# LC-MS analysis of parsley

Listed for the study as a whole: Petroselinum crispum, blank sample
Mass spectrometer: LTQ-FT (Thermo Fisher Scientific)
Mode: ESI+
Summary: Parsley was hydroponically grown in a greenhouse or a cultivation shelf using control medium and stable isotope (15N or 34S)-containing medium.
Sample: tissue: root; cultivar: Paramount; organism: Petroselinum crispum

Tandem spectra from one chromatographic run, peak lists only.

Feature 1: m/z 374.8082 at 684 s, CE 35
290.8953 : 999
212.9396 : 194
328.8939 : 110
357.0411 : 107
314.9926 : 76
255.0136 : 68
285.0232 : 43

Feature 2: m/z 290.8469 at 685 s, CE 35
206.8310 : 999

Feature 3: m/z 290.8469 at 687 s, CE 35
206.8209 : 999

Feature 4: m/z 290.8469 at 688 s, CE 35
206.9040 : 999

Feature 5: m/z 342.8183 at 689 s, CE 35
324.1314 : 999
214.8719 : 227
257.7870 : 207
296.9597 : 204
258.8752 : 196
325.1812 : 139
206.8806 : 137
296.1387 : 129
212.8970 : 72
196.8451 : 48

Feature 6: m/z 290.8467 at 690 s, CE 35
206.8392 : 999

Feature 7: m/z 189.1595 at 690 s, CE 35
130.0115 : 999
60.0229 : 193
84.0436 : 88

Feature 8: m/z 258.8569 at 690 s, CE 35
213.0984 : 999
174.9297 : 655
227.9794 : 284
122.9567 : 125
229.0024 : 117
241.1509 : 68
215.0874 : 46
198.9422 : 35
185.1693 : 33
190.7961 : 32

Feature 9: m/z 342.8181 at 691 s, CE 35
324.1394 : 999
214.8302 : 238
325.1555 : 155
208.9892 : 76
212.9615 : 70
258.9663 : 59
258.2125 : 49
311.8749 : 34
296.7989 : 30

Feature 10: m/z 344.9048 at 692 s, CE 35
212.8739 : 999
327.0626 : 58
209.0523 : 54

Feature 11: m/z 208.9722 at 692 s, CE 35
191.9953 : 999
190.8918 : 506

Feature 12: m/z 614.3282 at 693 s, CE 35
482.0535 : 999
509.1429 : 931
516.1301 : 740
596.8892 : 525
595.8943 : 381
481.0373 : 335
444.0881 : 187
530.2531 : 186
496.9103 : 150
504.1601 : 132

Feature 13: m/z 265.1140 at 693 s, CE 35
132.9750 : 999
122.0901 : 207
219.0968 : 185
235.0349 : 129
144.1338 : 116
247.2128 : 57

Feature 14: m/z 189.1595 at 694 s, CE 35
129.9941 : 999
59.9664 : 206
83.9985 : 85
172.1327 : 60
144.0732 : 40

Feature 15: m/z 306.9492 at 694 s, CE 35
208.9628 : 999
174.8411 : 371
215.0352 : 158
288.1890 : 150
289.0655 : 111

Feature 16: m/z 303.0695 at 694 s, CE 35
286.1798 : 999
285.2613 : 427
171.0258 : 337
242.0774 : 229
213.8721 : 171
259.1544 : 169
258.0779 : 152
185.9845 : 138
241.1811 : 103
122.9463 : 101

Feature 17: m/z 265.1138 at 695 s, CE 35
133.0025 : 999
219.0661 : 98
122.0943 : 90
144.0543 : 40

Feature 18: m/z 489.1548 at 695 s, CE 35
357.0642 : 999
391.0477 : 597
471.1623 : 584
311.9810 : 540
313.0975 : 388
472.0964 : 312
470.4385 : 220
356.3830 : 216
319.1188 : 208
396.8482 : 118

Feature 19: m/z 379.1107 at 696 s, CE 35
208.9113 : 999
247.1425 : 283
361.2195 : 199
133.0257 : 92
217.0115 : 60
362.2025 : 51

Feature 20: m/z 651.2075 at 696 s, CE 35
320.9426 : 999
519.0452 : 779
471.0861 : 451
518.1968 : 368
552.8382 : 345
324.9375 : 344
339.1469 : 343
356.8245 : 187
558.4366 : 102
632.4949 : 83

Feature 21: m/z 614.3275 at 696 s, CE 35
516.1274 : 999
481.2524 : 326
482.1238 : 209
424.2847 : 208
597.8025 : 138
568.2921 : 112
521.9337 : 85
467.8188 : 83
433.7514 : 83
595.3992 : 76

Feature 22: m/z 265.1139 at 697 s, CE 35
132.9426 : 999
122.0384 : 76
219.0769 : 74
247.1716 : 44
144.0609 : 38

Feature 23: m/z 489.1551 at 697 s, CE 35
357.0994 : 999
471.1330 : 916
312.0387 : 749
358.0268 : 361
313.1037 : 327
374.0366 : 287
390.9988 : 285
343.1507 : 204
356.2690 : 139
472.2574 : 132

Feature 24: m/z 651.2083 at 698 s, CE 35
519.0162 : 999
321.0515 : 970
325.0699 : 605
339.0406 : 527
474.1722 : 351
517.9626 : 319
470.9367 : 237
500.6697 : 168
460.0900 : 158
357.0579 : 153

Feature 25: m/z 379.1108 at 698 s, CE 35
247.0489 : 999
361.2225 : 552
133.0526 : 274
217.1362 : 188
208.9815 : 160
319.3112 : 67
323.2454 : 51
344.9634 : 44
343.2207 : 44
172.9085 : 42

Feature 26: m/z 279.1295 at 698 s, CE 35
261.0314 : 999
147.0587 : 864
233.0601 : 403
148.9219 : 213
130.0944 : 160
251.1115 : 138
150.0885 : 78
215.1064 : 71
261.9766 : 60
186.9095 : 56

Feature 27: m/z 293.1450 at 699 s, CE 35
147.0122 : 999
275.1218 : 100
263.1085 : 72
130.0767 : 69

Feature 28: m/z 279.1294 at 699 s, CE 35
261.1094 : 999
146.9897 : 947
233.0379 : 294
149.0005 : 177
167.0470 : 144
205.0170 : 143
213.1906 : 118
235.0169 : 93
223.0095 : 69
251.0822 : 64

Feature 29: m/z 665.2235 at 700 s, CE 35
604.4415 : 999
533.0912 : 923
530.7353 : 868
489.0269 : 684
401.2720 : 562
475.2935 : 440
348.3964 : 384

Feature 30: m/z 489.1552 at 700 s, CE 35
471.4428 : 999
357.0931 : 720
343.1960 : 462
397.1250 : 438
470.6674 : 417
374.2517 : 319
355.3753 : 306
444.0074 : 287
472.4577 : 282
391.0179 : 281
